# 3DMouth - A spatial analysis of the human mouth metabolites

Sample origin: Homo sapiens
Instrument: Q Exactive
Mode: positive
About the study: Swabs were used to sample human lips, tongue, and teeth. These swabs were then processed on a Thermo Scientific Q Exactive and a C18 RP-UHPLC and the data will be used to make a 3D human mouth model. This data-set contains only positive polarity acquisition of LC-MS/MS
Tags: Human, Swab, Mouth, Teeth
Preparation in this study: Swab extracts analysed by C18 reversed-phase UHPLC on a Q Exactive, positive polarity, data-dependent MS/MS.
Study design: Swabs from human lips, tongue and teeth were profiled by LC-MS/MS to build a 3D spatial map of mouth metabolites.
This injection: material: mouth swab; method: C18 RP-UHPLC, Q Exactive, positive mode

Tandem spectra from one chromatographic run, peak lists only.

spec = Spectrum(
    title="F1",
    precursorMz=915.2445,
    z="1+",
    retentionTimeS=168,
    ions=[(373.0468, 100), (355.0363, 80), (163.0276, 40), (375.0440, 17), (374.0498, 16), (357.0336, 13), (356.0387, 13), (181.0381, 13), (354.9953, 4), (145.0191, 4), (119.0031, 3), (372.9815, 3), (354.9751, 2), (197.0623, 2)]
)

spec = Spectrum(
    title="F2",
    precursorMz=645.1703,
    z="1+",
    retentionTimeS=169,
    ions=[(365.0651, 100), (191.0225, 91), (163.0276, 61), (383.0756, 20), (366.0683, 19), (209.0330, 18), (181.0381, 16), (145.0169, 6), (119.0017, 6), (192.0258, 6), (384.0787, 4), (164.0311, 3), (84.9600, 3), (137.0120, 3)]
)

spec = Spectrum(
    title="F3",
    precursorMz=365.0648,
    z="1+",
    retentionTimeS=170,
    ions=[(163.0275, 100), (191.0224, 96), (365.0651, 34), (181.0381, 30), (209.0329, 20), (119.0016, 18), (145.0168, 8), (84.9601, 8), (137.0119, 7), (192.0258, 6), (164.0310, 5), (100.9912, 5), (102.9705, 2), (210.0364, 2)]
)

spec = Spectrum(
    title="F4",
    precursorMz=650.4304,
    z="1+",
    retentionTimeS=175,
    ions=[(103.0756, 100), (89.0611, 92), (133.0876, 75), (650.4302, 44), (147.1035, 37), (177.1148, 21), (87.0454, 13), (155.0722, 9), (605.3808, 5), (90.0642, 5), (104.0797, 5), (101.0607, 4), (117.0921, 4), (131.0714, 3)]
)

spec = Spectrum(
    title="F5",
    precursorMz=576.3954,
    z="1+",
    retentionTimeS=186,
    ions=[(103.0757, 100), (147.1035, 34), (576.3950, 34), (89.0602, 27), (133.0876, 17), (193.1002, 8), (104.0802, 6), (177.1147, 6), (101.0612, 5), (87.0454, 5), (117.0922, 4), (149.0724, 2), (148.1064, 1), (123.0932, 1)]
)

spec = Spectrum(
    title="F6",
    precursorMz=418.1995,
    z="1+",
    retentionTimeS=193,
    ions=[(418.2020, 100), (216.0828, 9), (123.0920, 3), (331.1307, 1), (152.0610, 1), (149.0723, 1)]
)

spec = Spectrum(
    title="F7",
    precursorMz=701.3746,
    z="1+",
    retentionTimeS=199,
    ions=[(701.3718, 100), (149.9373, 1)]
)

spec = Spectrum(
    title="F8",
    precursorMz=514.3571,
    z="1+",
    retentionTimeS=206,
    ions=[(514.3580, 100), (103.0757, 86), (147.1034, 35), (87.0445, 33), (129.0910, 29), (89.0611, 26), (133.0876, 20), (85.0662, 17), (173.1172, 14), (155.0700, 9), (117.0913, 8), (173.0806, 6), (177.1147, 5), (261.1351, 4)]
)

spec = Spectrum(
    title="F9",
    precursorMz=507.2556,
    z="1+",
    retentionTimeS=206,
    ions=[(507.2562, 100), (506.2542, 4)]
)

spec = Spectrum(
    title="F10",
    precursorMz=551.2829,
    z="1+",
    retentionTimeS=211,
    ions=[(551.2830, 100), (550.2802, 5), (551.2006, 3)]
)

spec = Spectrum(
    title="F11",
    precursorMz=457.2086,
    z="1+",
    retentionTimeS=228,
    ions=[(149.0708, 100), (399.1657, 36), (167.0813, 19), (233.0916, 19), (207.1125, 18), (341.1240, 17), (123.0917, 16), (400.1688, 11), (355.1760, 10), (323.1131, 10), (150.0744, 10), (175.0501, 7), (103.0756, 7), (457.2057, 6)]
)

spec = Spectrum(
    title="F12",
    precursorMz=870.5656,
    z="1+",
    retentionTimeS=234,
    ions=[(103.0757, 100), (147.1014, 39), (89.0611, 12), (133.0876, 8), (219.0797, 7), (117.0912, 6), (104.0791, 5), (87.0454, 4), (148.1068, 3), (191.1304, 2), (177.1145, 2), (131.1084, 2), (161.1195, 1), (297.1950, 1)]
)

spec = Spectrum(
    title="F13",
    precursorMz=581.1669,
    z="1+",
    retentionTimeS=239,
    ions=[(251.0798, 100), (361.1164, 71), (581.1660, 23), (273.0640, 23), (163.0276, 20), (362.1199, 12), (252.0831, 10), (255.0535, 7), (181.0381, 6), (155.0700, 6), (291.0746, 5), (317.0901, 5), (207.0541, 4), (259.1070, 3)]
)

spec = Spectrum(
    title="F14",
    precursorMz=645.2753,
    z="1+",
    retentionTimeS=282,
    ions=[(155.0701, 100), (219.0760, 90), (217.1066, 77), (149.0708, 69), (193.0970, 53), (365.1699, 49), (259.1075, 39), (173.0832, 38), (111.0442, 28), (107.0717, 25), (281.1124, 21), (323.1129, 18), (89.0611, 14), (366.1728, 12)]
)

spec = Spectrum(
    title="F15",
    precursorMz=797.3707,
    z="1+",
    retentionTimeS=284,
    ions=[(155.0701, 100), (259.1074, 43), (173.0809, 32), (217.1068, 27), (111.0456, 23), (797.3679, 19), (193.0972, 17), (156.0736, 14), (303.1349, 12), (103.0758, 12), (231.1128, 11), (149.0728, 10), (433.2079, 8), (213.1051, 8)]
)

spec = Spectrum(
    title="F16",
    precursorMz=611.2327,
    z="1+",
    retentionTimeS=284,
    ions=[(611.2317, 100), (567.2416, 13), (155.0701, 9), (173.0807, 9), (425.1795, 7), (568.2451, 5), (451.1586, 5), (89.0611, 5), (103.0758, 4), (111.0444, 4), (277.1155, 3), (133.0859, 3), (217.1101, 2), (593.3132, 2)]
)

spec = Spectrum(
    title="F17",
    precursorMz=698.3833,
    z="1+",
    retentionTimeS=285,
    ions=[(155.0701, 100), (173.0807, 76), (217.1067, 32), (111.0456, 31), (89.0601, 23), (187.0990, 18), (433.2062, 18), (129.0546, 17), (261.1329, 16), (133.0858, 14), (461.2379, 11), (373.1849, 11), (681.3692, 11), (156.0735, 10)]
)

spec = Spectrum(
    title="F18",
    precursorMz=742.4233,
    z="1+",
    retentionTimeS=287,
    ions=[(173.0808, 100), (155.0702, 98), (89.0611, 42), (217.1068, 37), (111.0444, 30), (133.0860, 24), (129.0547, 21), (261.1327, 19), (461.2369, 14), (227.1279, 14), (101.0601, 13), (417.2108, 12), (373.1860, 12), (725.3918, 11)]
)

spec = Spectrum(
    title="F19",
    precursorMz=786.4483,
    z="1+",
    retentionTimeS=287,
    ions=[(173.0807, 100), (155.0702, 98), (89.0602, 40), (251.0800, 33), (217.1070, 32), (361.1165, 31), (111.0443, 28), (133.0860, 25), (261.1331, 21), (129.0547, 16), (461.2375, 16), (227.1275, 16), (100.0761, 13), (417.2119, 13)]
)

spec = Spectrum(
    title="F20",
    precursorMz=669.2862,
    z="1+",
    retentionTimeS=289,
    ions=[(155.0701, 100), (219.0761, 66), (217.1068, 44), (173.0807, 41), (389.1800, 22), (111.0443, 18), (261.1328, 17), (281.1127, 11), (433.2062, 10), (220.0794, 9), (669.2862, 9), (156.0734, 9), (325.1388, 9), (435.1749, 8)]
)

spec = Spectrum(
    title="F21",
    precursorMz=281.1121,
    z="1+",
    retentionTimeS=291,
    ions=[(219.0763, 100), (237.0867, 38), (89.0612, 30), (107.0719, 28), (193.0972, 24), (220.0796, 16), (175.0502, 16), (147.0573, 8), (149.0711, 7), (238.0940, 7), (193.0637, 5), (237.0649, 2), (176.0551, 2), (133.0873, 2)]
)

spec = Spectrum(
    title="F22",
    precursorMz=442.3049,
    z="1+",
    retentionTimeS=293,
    ions=[(103.0756, 100), (147.1018, 27), (89.0611, 17), (155.0719, 13), (87.0454, 11), (442.3072, 4), (129.0925, 4), (104.0804, 4), (151.0977, 3), (133.0870, 3), (117.0925, 3), (217.1086, 3), (419.7431, 2)]
)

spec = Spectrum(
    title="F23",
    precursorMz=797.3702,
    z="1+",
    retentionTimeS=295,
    ions=[(155.0701, 100), (259.1073, 47), (173.0807, 26), (217.1068, 24), (111.0442, 20), (193.0970, 16), (797.3683, 14), (303.1333, 13), (231.1126, 12), (149.0710, 9), (260.1105, 8), (156.0734, 8), (365.1701, 8), (433.2063, 8)]
)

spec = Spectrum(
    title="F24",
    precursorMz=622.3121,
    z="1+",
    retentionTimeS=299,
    ions=[(155.0701, 100), (605.2797, 57), (217.1068, 55), (173.0807, 45), (606.2830, 22), (111.0442, 15), (156.0734, 9), (389.1801, 6), (218.1101, 6), (83.0496, 6), (129.0546, 5), (174.0840, 4), (199.0963, 4), (127.0753, 4)]
)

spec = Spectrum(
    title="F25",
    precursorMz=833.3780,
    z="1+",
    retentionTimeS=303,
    ions=[(155.0701, 100), (111.0442, 43), (833.3770, 41), (173.0806, 41), (217.1067, 40), (129.0546, 17), (229.1068, 14), (433.2061, 13), (389.1797, 9), (83.0496, 9), (156.0734, 9), (147.0651, 5), (175.0750, 5), (101.0600, 5)]
)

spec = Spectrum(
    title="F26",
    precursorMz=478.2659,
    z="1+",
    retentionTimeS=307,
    ions=[(155.0723, 100), (433.2057, 47), (173.0808, 35), (217.1069, 25), (111.0444, 20), (389.1817, 11), (208.1049, 10), (89.0612, 10), (156.0758, 9), (83.0505, 8), (103.0769, 7), (125.1089, 7), (100.0534, 7), (129.0560, 6)]
)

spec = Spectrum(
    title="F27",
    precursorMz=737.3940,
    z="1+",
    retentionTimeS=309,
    ions=[(89.1078, 100), (155.0701, 85), (87.0930, 54), (89.0724, 49), (671.2880, 38), (649.3073, 32), (217.1070, 29), (173.0809, 27), (88.0771, 14), (650.3105, 13), (111.0445, 11), (149.0709, 11), (90.0563, 10), (103.0767, 8)]
)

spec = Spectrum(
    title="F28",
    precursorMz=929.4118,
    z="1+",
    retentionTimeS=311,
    ions=[(155.0701, 100), (219.0761, 41), (217.1068, 37), (173.0807, 29), (111.0442, 18), (433.2062, 16), (261.1329, 8), (156.0734, 8), (649.3053, 7), (83.0497, 7), (389.1801, 6), (129.0546, 5), (220.0795, 5), (281.1127, 5)]
)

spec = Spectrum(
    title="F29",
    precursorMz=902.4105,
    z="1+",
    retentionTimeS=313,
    ions=[(155.0701, 100), (219.0762, 48), (217.1068, 45), (173.0806, 32), (433.2062, 20), (111.0443, 16), (885.3878, 15), (389.1808, 15), (261.1325, 13), (605.2786, 12), (156.0736, 8), (129.0548, 8), (281.1128, 8), (886.3854, 7)]
)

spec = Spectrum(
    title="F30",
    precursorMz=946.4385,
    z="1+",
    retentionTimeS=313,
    ions=[(155.0701, 100), (219.0762, 44), (217.1068, 42), (173.0808, 30), (433.2065, 21), (111.0443, 16), (649.3057, 11), (261.1328, 9), (929.4100, 9), (156.0734, 8), (281.1128, 7), (389.1801, 7), (83.0497, 6), (220.0795, 6)]
)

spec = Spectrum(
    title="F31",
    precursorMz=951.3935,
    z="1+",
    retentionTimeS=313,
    ions=[(951.3932, 100), (155.0702, 2), (907.4031, 2), (908.4268, 1), (219.0792, 1)]
)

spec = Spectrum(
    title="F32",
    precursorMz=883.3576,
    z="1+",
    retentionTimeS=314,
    ions=[(883.3565, 100), (155.0701, 20), (217.1104, 7), (219.0797, 7), (173.0807, 7), (111.0444, 4), (433.2148, 3), (735.2966, 2), (389.1809, 2), (709.3293, 2), (261.1376, 2), (325.1418, 1), (717.2839, 1), (89.0607, 1)]
)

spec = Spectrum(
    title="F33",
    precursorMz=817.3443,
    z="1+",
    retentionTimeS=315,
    ions=[(155.0722, 100), (219.0762, 55), (173.0833, 34), (217.1066, 34), (193.0998, 33), (149.0708, 27), (259.1073, 25), (111.0443, 19), (389.1787, 17), (261.1331, 16), (365.1705, 15), (321.1436, 11), (303.1387, 10), (817.3414, 9)]
)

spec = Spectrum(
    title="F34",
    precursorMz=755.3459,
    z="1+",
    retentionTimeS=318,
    ions=[(755.3445, 100), (155.0722, 11), (173.0832, 4), (217.1066, 3), (124.0885, 3), (111.0457, 3), (103.0768, 2), (89.0609, 2), (149.0720, 1), (127.0769, 1), (219.0778, 1), (133.0661, 1), (83.0505, 1), (156.0748, 1)]
)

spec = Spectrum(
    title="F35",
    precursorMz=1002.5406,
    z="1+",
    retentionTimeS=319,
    ions=[(155.0701, 100), (173.0807, 63), (268.2629, 59), (217.1067, 32), (89.0611, 25), (111.0456, 25), (129.0548, 16), (261.1328, 14), (133.0877, 11), (137.0615, 10), (227.1275, 9), (156.0735, 9), (389.1796, 8), (199.0964, 8)]
)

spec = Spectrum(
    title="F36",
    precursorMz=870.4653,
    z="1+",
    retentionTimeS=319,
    ions=[(155.0701, 100), (173.0807, 66), (217.1069, 32), (111.0443, 25), (89.0611, 18), (129.0547, 15), (261.1329, 14), (853.4439, 12), (133.0860, 10), (156.0758, 9), (389.1790, 9), (137.0596, 9), (227.1313, 8), (101.0601, 7)]
)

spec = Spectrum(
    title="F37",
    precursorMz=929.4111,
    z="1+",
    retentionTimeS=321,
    ions=[(155.0700, 100), (219.0761, 45), (217.1068, 39), (173.0807, 29), (433.2062, 18), (111.0442, 18), (261.1328, 9), (156.0733, 8), (649.3053, 8), (281.1127, 8), (325.1388, 7), (389.1799, 6), (83.0496, 5), (435.1736, 5)]
)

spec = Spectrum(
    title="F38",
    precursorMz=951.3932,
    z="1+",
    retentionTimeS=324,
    ions=[(951.3926, 100), (907.4023, 2), (908.4042, 1), (777.3510, 1), (759.3408, 1), (155.0721, 1)]
)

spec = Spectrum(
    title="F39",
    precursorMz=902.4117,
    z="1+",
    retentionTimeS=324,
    ions=[(155.0701, 100), (219.0760, 47), (217.1067, 40), (173.0807, 36), (433.2061, 17), (111.0442, 15), (389.1796, 15), (261.1329, 11), (885.3839, 10), (605.2798, 9), (156.0733, 8), (325.1390, 8), (281.1127, 8), (435.1746, 7)]
)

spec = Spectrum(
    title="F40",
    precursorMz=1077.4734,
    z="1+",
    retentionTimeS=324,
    ions=[(155.0700, 100), (219.0761, 37), (217.1067, 33), (259.1072, 33), (149.0708, 28), (173.0806, 27), (193.0969, 24), (111.0442, 20), (365.1699, 19), (433.2061, 13), (156.0734, 9), (213.1019, 8), (323.1135, 7), (581.2690, 7)]
)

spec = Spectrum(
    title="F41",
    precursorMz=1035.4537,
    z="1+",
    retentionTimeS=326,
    ions=[(1035.4513, 100), (155.0701, 50), (219.0767, 20), (173.0806, 17), (217.1068, 15), (156.0735, 13), (149.0727, 11), (111.0456, 9), (193.1000, 8), (261.1380, 7), (259.1101, 4), (83.0505, 3), (433.2123, 3), (304.1421, 2)]
)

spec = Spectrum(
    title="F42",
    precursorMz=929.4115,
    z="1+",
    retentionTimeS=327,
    ions=[(155.0701, 100), (219.0761, 42), (217.1068, 41), (173.0807, 29), (433.2063, 19), (111.0442, 19), (156.0733, 10), (261.1328, 9), (649.3054, 9), (281.1126, 7), (389.1797, 6), (435.1732, 6), (325.1387, 6), (83.0496, 6)]
)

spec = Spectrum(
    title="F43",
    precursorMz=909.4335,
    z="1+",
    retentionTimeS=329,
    ions=[(155.0700, 100), (173.0806, 25), (217.1067, 23), (111.0442, 15), (156.0733, 9), (433.2062, 7), (83.0496, 6), (389.1797, 6), (261.1328, 5), (909.4316, 4), (127.0753, 4), (865.4053, 4), (129.0546, 3), (199.0962, 3)]
)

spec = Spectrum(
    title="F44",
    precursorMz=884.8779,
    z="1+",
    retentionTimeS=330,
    ions=[(155.0700, 100), (452.1795, 69), (452.6812, 38), (156.0733, 31), (867.4106, 24), (217.1067, 20), (173.0806, 19), (111.0442, 15), (453.1822, 15), (218.1101, 9), (251.0797, 9), (868.4131, 8), (157.0749, 8), (430.1663, 8)]
)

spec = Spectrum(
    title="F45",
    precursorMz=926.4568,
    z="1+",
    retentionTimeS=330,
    ions=[(155.0700, 100), (217.1067, 25), (173.0806, 24), (865.4044, 16), (111.0442, 14), (156.0733, 10), (866.4076, 9), (433.2063, 8), (909.4312, 6), (83.0496, 6), (389.1798, 6), (261.1327, 4), (910.4344, 4), (127.0753, 4)]
)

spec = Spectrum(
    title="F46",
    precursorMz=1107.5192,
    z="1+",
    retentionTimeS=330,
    ions=[(1107.5177, 100), (155.0723, 3), (173.0824, 1)]
)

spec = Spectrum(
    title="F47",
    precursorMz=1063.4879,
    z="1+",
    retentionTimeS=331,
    ions=[(1063.4915, 100), (155.0703, 3)]
)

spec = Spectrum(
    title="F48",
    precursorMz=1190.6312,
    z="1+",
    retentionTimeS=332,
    ions=[(155.0701, 100), (173.0807, 29), (217.1068, 28), (111.0443, 14), (865.4066, 9), (433.2063, 9), (261.1331, 8), (89.0601, 8), (389.1795, 8), (123.0805, 8), (156.0757, 6), (83.0505, 6), (129.0546, 5), (137.0615, 4)]
)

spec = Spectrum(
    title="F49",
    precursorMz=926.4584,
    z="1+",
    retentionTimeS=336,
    ions=[(155.0701, 100), (217.1068, 31), (173.0807, 31), (111.0443, 17), (433.2064, 15), (865.4038, 8), (389.1795, 7), (156.0734, 7), (261.1331, 6), (129.0546, 6), (199.0961, 6), (909.4330, 4), (83.0497, 4), (649.3060, 4)]
)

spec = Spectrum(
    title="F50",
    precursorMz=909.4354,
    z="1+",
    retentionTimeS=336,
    ions=[(155.0701, 100), (173.0807, 27), (217.1068, 25), (111.0456, 18), (433.2062, 12), (865.4053, 9), (156.0757, 8), (261.1332, 7), (389.1799, 7), (83.0496, 6), (199.0961, 5), (909.4315, 5), (127.0757, 4), (129.0546, 4)]
)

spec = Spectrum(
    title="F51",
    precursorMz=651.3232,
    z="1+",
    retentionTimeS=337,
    ions=[(155.0701, 100), (173.0807, 36), (217.1068, 31), (156.0734, 21), (111.0442, 20), (633.3114, 12), (218.1100, 10), (634.3139, 9), (174.0842, 8), (129.0547, 8), (83.0496, 7), (103.0757, 7), (389.1802, 5), (149.0728, 4)]
)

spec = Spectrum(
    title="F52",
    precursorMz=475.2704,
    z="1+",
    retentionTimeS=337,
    ions=[(123.0916, 100), (123.0808, 15), (149.0708, 13), (124.0951, 8), (271.1436, 8), (108.0684, 5), (155.0700, 5), (475.2691, 4), (106.0654, 3), (327.2059, 2), (173.0808, 2), (272.1465, 2), (297.1304, 2), (419.2074, 1)]
)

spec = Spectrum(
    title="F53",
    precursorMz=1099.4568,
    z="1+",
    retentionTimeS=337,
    ions=[(1099.4558, 100), (155.0701, 29), (219.0762, 10), (217.1068, 9), (173.0833, 8), (111.0456, 4), (433.2142, 3), (389.1884, 3), (951.4136, 3), (261.1366, 1), (925.4276, 1), (263.1055, 1), (926.4292, 1), (475.2132, 1)]
)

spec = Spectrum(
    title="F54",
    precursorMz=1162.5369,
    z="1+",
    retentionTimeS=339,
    ions=[(155.0701, 100), (219.0762, 36), (217.1068, 33), (173.0807, 30), (111.0443, 17), (433.2064, 16), (261.1328, 8), (649.3055, 8), (156.0734, 8), (83.0496, 6), (389.1793, 6), (281.1126, 6), (435.1744, 5), (129.0547, 5)]
)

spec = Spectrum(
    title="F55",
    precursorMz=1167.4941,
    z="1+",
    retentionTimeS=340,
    ions=[(1167.4922, 100), (155.0723, 4), (219.0785, 1), (217.1100, 1), (205.1704, 1), (251.0834, 1), (192.9147, 1), (111.0453, 1), (147.8084, 1)]
)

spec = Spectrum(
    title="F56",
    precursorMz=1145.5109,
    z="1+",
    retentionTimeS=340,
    ions=[(155.0701, 100), (217.1068, 35), (219.0761, 32), (173.0807, 29), (111.0442, 15), (433.2064, 15), (261.1329, 8), (156.0757, 7), (389.1801, 7), (83.0497, 7), (649.3065, 7), (129.0546, 5), (127.0755, 4), (325.1386, 4)]
)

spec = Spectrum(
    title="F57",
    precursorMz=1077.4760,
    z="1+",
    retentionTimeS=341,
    ions=[(155.0701, 100), (259.1073, 38), (217.1067, 36), (219.0762, 33), (149.0708, 31), (193.0970, 26), (173.0808, 25), (111.0456, 21), (365.1699, 20), (433.2061, 14), (323.1130, 9), (213.1020, 9), (261.1332, 9), (175.0866, 8)]
)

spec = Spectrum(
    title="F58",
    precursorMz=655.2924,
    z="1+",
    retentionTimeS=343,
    ions=[(655.2927, 100), (103.0769, 19), (155.0702, 15), (217.1104, 6), (89.0603, 6), (173.0808, 5), (111.0457, 5), (147.1016, 4), (225.0428, 4), (133.0876, 3), (147.0491, 3), (219.0800, 2), (100.0535, 2), (149.0727, 2)]
)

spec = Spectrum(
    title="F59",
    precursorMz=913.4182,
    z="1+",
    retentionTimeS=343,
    ions=[(155.0723, 100), (173.0807, 46), (217.1068, 39), (219.0762, 38), (111.0443, 24), (156.0735, 10), (433.2057, 10), (389.1798, 9), (129.0564, 8), (83.0497, 7), (261.1335, 7), (633.3110, 6), (417.2137, 6), (247.1079, 6)]
)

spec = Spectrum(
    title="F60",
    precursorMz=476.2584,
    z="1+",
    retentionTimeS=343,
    ions=[(155.0701, 100), (123.0932, 46), (415.1957, 33), (123.0821, 29), (111.0443, 15), (217.1069, 14), (113.0599, 13), (297.1234, 13), (173.0809, 13), (199.0964, 13), (129.0909, 12), (416.1999, 9), (156.0757, 8), (83.0497, 7)]
)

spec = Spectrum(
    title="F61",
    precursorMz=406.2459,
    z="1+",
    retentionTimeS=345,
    ions=[(155.0701, 100), (345.1903, 54), (129.0910, 53), (389.1801, 17), (217.1068, 13), (346.1939, 12), (156.0735, 10), (173.0809, 8), (111.0456, 6), (301.1640, 6), (85.0653, 5), (390.1838, 5), (130.0944, 4), (83.0496, 4)]
)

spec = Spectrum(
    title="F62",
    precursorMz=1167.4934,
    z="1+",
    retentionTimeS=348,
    ions=[(1167.4927, 100), (1123.4893, 2), (155.0699, 2), (156.0746, 1), (1124.5254, 1), (217.1092, 1)]
)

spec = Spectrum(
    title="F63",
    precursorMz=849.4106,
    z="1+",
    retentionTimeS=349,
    ions=[(155.0700, 100), (173.0807, 44), (217.1067, 28), (111.0442, 25), (389.1799, 10), (156.0733, 9), (129.0546, 9), (83.0496, 8), (849.4102, 7), (101.0600, 5), (433.2062, 5), (227.1274, 4), (127.0753, 4), (345.1539, 4)]
)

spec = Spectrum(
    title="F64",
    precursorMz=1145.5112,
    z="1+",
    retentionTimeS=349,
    ions=[(155.0701, 100), (219.0761, 38), (217.1068, 35), (173.0807, 27), (111.0442, 17), (433.2062, 15), (156.0734, 8), (649.3055, 8), (261.1327, 7), (389.1800, 7), (325.1386, 6), (83.0496, 6), (435.1747, 5), (281.1126, 5)]
)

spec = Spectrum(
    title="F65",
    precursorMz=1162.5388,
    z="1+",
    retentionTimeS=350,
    ions=[(155.0701, 100), (219.0762, 39), (217.1068, 33), (173.0807, 28), (111.0443, 17), (433.2065, 16), (649.3055, 9), (156.0734, 9), (261.1329, 8), (389.1801, 6), (325.1389, 6), (281.1126, 6), (83.0496, 6), (435.1738, 5)]
)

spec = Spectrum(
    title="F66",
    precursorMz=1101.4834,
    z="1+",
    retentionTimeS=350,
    ions=[(155.0701, 100), (219.0762, 37), (217.1068, 33), (173.0807, 32), (111.0442, 16), (433.2062, 12), (156.0734, 9), (389.1804, 9), (261.1329, 8), (83.0496, 7), (325.1389, 6), (127.0754, 5), (435.1743, 5), (649.3051, 5)]
)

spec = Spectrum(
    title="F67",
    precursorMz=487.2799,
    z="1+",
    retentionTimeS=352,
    ions=[(123.0805, 100), (411.2272, 61), (193.0605, 38), (315.1332, 21), (412.2303, 20), (297.1227, 12), (175.0500, 11), (124.0838, 9), (316.1365, 5), (194.0640, 4), (355.1644, 4), (233.0917, 4), (117.0911, 3), (298.1259, 3)]
)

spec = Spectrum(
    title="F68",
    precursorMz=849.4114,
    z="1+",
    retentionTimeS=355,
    ions=[(155.0702, 100), (173.0808, 44), (217.1068, 30), (111.0443, 22), (849.4177, 15), (129.0547, 12), (389.1801, 11), (156.0734, 9), (83.0496, 7), (433.2071, 6), (101.0600, 6), (227.1277, 5), (345.1542, 5), (103.0768, 5)]
)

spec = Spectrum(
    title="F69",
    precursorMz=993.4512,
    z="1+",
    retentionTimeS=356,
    ions=[(155.0701, 100), (173.0807, 43), (217.1068, 29), (111.0442, 16), (389.1801, 12), (156.0734, 8), (83.0496, 7), (129.0546, 5), (127.0753, 5), (345.1539, 4), (433.2062, 4), (174.0839, 4), (605.2798, 4), (993.4492, 4)]
)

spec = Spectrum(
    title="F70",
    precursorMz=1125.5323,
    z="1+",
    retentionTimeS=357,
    ions=[(155.0701, 100), (217.1068, 23), (173.0807, 23), (111.0443, 14), (156.0735, 7), (83.0496, 7), (433.2065, 7), (261.1329, 5), (389.1801, 5), (129.0546, 5), (127.0754, 4), (199.0964, 4), (649.3056, 3), (1125.5327, 2)]
)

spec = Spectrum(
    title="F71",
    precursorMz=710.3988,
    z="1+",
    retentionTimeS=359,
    ions=[(103.0757, 100), (195.0502, 31), (147.1014, 28), (155.0701, 25), (225.0426, 14), (89.0602, 10), (221.0657, 9), (173.0807, 8), (169.0345, 8), (217.1066, 7), (133.0859, 7), (147.0470, 6), (111.0456, 6), (183.0501, 5)]
)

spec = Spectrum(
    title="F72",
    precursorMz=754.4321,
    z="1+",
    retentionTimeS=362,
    ions=[(103.0757, 100), (397.2117, 42), (147.1034, 34), (89.0602, 28), (155.0701, 26), (133.0859, 20), (385.2426, 17), (398.2148, 12), (219.0798, 10), (173.0807, 9), (217.1066, 8), (147.0471, 7), (177.1119, 6), (111.0456, 6)]
)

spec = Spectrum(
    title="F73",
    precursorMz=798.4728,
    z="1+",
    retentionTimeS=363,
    ions=[(397.2117, 100), (103.0757, 98), (89.0602, 55), (133.0859, 44), (147.1014, 39), (398.2150, 28), (429.2689, 26), (219.0761, 18), (177.1120, 12), (123.0806, 10), (155.0701, 8), (441.2380, 7), (430.2725, 6), (104.0790, 5)]
)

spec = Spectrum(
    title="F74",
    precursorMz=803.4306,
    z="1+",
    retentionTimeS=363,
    ions=[(803.4291, 100), (451.2507, 16), (625.2938, 15), (155.0701, 13), (103.0757, 8), (626.2971, 6), (433.2445, 5), (217.1068, 4), (173.0809, 4), (452.2535, 3), (111.0442, 3), (147.1016, 2), (129.0546, 2), (219.0802, 1)]
)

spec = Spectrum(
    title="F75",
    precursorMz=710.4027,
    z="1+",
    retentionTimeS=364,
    ions=[(103.0757, 100), (397.2118, 58), (147.1015, 37), (89.0602, 36), (341.2166, 32), (133.0859, 29), (155.0702, 21), (398.2152, 16), (219.0761, 12), (177.1120, 9), (173.0809, 7), (342.2203, 7), (123.0806, 7), (147.0471, 6)]
)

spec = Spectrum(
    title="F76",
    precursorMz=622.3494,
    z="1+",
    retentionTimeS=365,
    ions=[(103.0757, 100), (147.1014, 25), (155.0701, 23), (237.0788, 12), (147.0471, 11), (195.0502, 10), (217.1068, 9), (173.0808, 9), (89.0602, 7), (605.2779, 6), (111.0444, 6), (255.0894, 6), (104.0802, 6), (225.0462, 5)]
)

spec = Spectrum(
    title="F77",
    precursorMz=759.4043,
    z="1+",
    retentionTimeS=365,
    ions=[(759.4027, 100), (581.2672, 18), (407.2247, 17), (155.0702, 11), (103.0758, 7), (389.2157, 7), (582.2712, 6), (173.0833, 4), (408.2273, 3), (111.0443, 3), (217.1104, 3), (89.0601, 2), (147.1035, 1), (251.0841, 1)]
)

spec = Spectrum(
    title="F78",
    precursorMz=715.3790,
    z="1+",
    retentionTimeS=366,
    ions=[(715.3775, 100), (537.2415, 16), (363.1984, 13), (155.0702, 10), (103.0757, 5), (345.1881, 5), (538.2449, 5), (173.0807, 4), (217.1105, 3), (111.0443, 3), (364.2015, 2), (89.0611, 2), (83.0497, 1), (344.9763, 1)]
)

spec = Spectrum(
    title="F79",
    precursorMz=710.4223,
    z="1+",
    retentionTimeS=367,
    ions=[(103.0757, 100), (397.2117, 90), (341.2165, 61), (89.0602, 55), (147.1014, 43), (133.0859, 42), (398.2150, 27), (219.0762, 19), (177.1119, 13), (155.0701, 13), (342.2199, 11), (123.0805, 10), (104.0790, 6), (441.2381, 5)]
)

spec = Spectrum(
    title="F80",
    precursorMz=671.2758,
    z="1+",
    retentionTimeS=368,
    ions=[(493.2150, 100), (155.0701, 95), (319.1722, 76), (301.1615, 31), (103.0757, 30), (494.2183, 29), (173.0807, 21), (111.0443, 20), (217.1068, 16), (219.0763, 12), (320.1757, 12), (83.0498, 9), (89.0611, 9), (156.0734, 8)]
)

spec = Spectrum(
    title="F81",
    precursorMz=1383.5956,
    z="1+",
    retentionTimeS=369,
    ions=[(1383.5981, 100), (155.0723, 19), (155.0606, 4), (610.8270, 4), (91.9287, 3), (263.0101, 3), (156.0758, 3), (530.0613, 3), (90.0740, 3)]
)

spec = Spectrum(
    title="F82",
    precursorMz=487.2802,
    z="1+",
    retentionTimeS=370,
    ions=[(123.0805, 100), (193.0606, 57), (411.2273, 37), (315.1333, 36), (297.1228, 17), (412.2303, 13), (175.0500, 11), (124.0838, 8), (371.1961, 7), (83.0860, 7), (316.1367, 6), (194.0641, 5), (298.1262, 4), (453.2743, 3)]
)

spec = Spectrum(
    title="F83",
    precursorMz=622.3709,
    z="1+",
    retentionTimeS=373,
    ions=[(253.1642, 100), (103.0757, 82), (155.0701, 76), (397.2118, 53), (129.0910, 43), (89.0602, 35), (133.0859, 32), (147.1014, 26), (217.1068, 17), (398.2150, 17), (561.2903, 17), (173.0807, 17), (254.1675, 13), (123.0805, 12)]
)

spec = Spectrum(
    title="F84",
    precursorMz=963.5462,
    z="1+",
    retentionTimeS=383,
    ions=[(493.2667, 100), (393.1779, 54), (494.2698, 31), (349.1880, 15), (394.1811, 12), (155.0701, 7), (350.1911, 3), (495.2726, 2), (173.0807, 2), (375.1668, 1), (217.1067, 1), (111.0442, 1)]
)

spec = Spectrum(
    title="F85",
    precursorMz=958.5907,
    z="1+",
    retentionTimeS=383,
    ions=[(315.1334, 100), (193.0606, 94), (123.0805, 65), (453.2743, 60), (371.1961, 54), (83.0860, 20), (454.2774, 19), (316.1367, 18), (372.1993, 12), (194.0640, 9), (297.1230, 7), (175.0500, 5), (124.0838, 5), (155.0700, 4)]
)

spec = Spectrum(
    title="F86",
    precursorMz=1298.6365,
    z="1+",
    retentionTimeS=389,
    ions=[(155.0701, 100), (173.0807, 34), (217.1068, 26), (111.0443, 20), (156.0735, 8), (129.0547, 8), (389.1803, 7), (83.0496, 7), (433.2068, 5), (127.0754, 4), (101.0600, 3), (227.1277, 3), (199.0964, 3), (345.1541, 3)]
)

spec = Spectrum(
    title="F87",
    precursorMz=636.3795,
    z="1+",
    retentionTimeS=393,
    ions=[(123.0933, 100), (123.0821, 61), (167.0814, 57), (475.2698, 50), (149.0708, 44), (271.1436, 41), (519.2595, 37), (103.0757, 34), (89.0601, 20), (476.2727, 19), (155.0723, 19), (327.2061, 16), (520.2625, 15), (297.1291, 14)]
)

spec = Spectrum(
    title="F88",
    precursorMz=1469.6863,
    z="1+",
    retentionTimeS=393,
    ions=[(155.0701, 100), (173.0807, 27), (217.1068, 24), (111.0443, 17), (83.0497, 7), (389.1798, 7), (433.2063, 6), (156.0734, 6), (129.0546, 5), (127.0754, 5), (199.0994, 4), (261.1329, 3), (649.3069, 3), (218.1107, 2)]
)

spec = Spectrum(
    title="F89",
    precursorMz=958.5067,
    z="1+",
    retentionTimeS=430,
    ions=[(297.0455, 100), (103.0756, 75), (285.0090, 29), (298.0461, 28), (283.0299, 27), (147.1014, 17), (155.0701, 10), (89.0601, 10), (299.0434, 8), (286.0095, 7), (309.0450, 7), (284.0305, 7), (133.0681, 6), (303.0189, 6)]
)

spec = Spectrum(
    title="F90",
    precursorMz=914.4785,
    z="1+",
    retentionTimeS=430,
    ions=[(297.0455, 100), (103.0756, 86), (298.0460, 28), (285.0090, 22), (283.0299, 21), (147.1013, 19), (155.0701, 13), (299.0431, 8), (89.0601, 7), (286.0093, 6), (341.0718, 6), (301.0406, 6), (284.0305, 6), (147.0471, 5)]
)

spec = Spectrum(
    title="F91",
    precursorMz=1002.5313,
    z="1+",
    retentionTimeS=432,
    ions=[(103.0756, 100), (297.0455, 97), (285.0090, 29), (155.0700, 28), (298.0462, 26), (283.0299, 23), (147.1013, 22), (89.0601, 11), (301.0407, 8), (111.0442, 8), (147.0472, 8), (286.0096, 7), (173.0806, 7), (284.0303, 7)]
)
